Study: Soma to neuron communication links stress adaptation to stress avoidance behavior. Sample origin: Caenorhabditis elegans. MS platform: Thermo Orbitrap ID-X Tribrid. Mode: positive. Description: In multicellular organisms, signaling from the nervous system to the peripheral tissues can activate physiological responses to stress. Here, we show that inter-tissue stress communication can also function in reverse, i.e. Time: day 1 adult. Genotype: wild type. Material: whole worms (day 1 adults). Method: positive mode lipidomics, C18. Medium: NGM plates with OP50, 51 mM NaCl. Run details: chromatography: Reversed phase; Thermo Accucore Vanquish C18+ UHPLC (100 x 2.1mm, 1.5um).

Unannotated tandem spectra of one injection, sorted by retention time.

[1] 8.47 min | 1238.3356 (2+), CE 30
strong (>30%): 184.073
medium (5-30%): 434.532 431.492 381.783 272.495

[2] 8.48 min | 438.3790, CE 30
strong (>30%): 293.792 133.086 89.059 67.575 54.271

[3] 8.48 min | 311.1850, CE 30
strong (>30%): 200.159 194.507 109.596 104.605 73.013

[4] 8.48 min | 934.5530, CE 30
strong (>30%): 793.487 669.489 184.073
medium (5-30%): 269.117

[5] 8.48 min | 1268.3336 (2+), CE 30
strong (>30%): 853.554 852.554 794.482 793.485 670.489 669.486
medium (5-30%): 205.655

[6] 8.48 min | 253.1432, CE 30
strong (>30%): 238.878 195.100 97.035 96.093 69.090

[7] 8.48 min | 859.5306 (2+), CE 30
strong (>30%): 528.346 524.317 184.074
medium (5-30%): 663.596 313.983

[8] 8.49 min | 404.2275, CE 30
strong (>30%): 362.707 137.261 99.262 94.718 65.589 62.696

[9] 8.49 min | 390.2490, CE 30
strong (>30%): 149.023
medium (5-30%): 252.413 132.144 100.659 94.899 92.152 76.200 75.407 68.308 58.804

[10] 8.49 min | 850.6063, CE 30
strong (>30%): 184.073
medium (5-30%): 828.244 792.539 528.347 524.315 359.027 355.069 89.050

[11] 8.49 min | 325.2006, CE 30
strong (>30%): 244.738 161.304 93.339 90.286 87.628

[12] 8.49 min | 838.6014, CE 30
strong (>30%): 184.073
weak (<5%): 813.493 780.547 331.892 222.199 89.981

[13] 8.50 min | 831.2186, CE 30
strong (>30%): 184.073
weak (<5%): 185.076 125.000

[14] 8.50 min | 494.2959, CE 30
strong (>30%): 198.621 151.742 147.679 142.650 85.707

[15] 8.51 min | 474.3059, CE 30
strong (>30%): 382.962 301.156 234.014 214.964 157.941 154.864

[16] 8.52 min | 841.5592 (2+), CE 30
strong (>30%): 184.073
medium (5-30%): 852.554 793.478 670.484 669.483 528.352 524.312 185.077
weak (<5%): 830.587 794.494

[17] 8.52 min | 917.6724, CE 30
strong (>30%): 899.760 808.217 220.349 184.073 180.486 115.647

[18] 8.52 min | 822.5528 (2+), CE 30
strong (>30%): 184.073
medium (5-30%): 1597.489 971.275 755.636 672.999 631.484 530.269 217.404 153.820 153.583

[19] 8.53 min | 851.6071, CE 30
strong (>30%): 669.485 146.982
medium (5-30%): 793.478 647.503 184.073
weak (<5%): 669.337 487.223 363.289 359.027 355.070

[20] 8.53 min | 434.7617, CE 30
strong (>30%): 341.178 97.065 79.285 66.366

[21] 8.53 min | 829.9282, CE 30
strong (>30%): 184.073
weak (<5%): 125.000

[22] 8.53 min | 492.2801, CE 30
strong (>30%): 460.758 227.824 213.182 73.192 64.354

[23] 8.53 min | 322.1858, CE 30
strong (>30%): 318.477 309.471 227.908 122.172 83.873 73.256 69.283 60.942 56.848 52.101

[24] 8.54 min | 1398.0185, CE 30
strong (>30%): 184.073
medium (5-30%): 185.077
weak (<5%): 831.572 830.566 494.399 304.923 208.961

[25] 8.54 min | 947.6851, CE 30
strong (>30%): 184.073
medium (5-30%): 830.573 524.315 300.013
weak (<5%): 650.310 390.203 302.009 260.250 250.938

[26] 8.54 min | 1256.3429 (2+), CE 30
strong (>30%): 184.073
medium (5-30%): 2476.466 853.541 852.549 670.488 669.485 558.447 524.311 291.682

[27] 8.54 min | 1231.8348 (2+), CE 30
strong (>30%): 184.073
medium (5-30%): 1391.115 921.995 852.577 669.485 524.314 481.842 242.153 221.608

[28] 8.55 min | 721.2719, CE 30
strong (>30%): 597.856 323.906 184.073 173.857 129.174

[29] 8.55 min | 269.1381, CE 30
strong (>30%): 256.701 222.171 215.476 205.735 174.867 117.233 55.414 51.068 50.514

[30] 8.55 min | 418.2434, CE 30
strong (>30%): 331.656 316.729 153.186
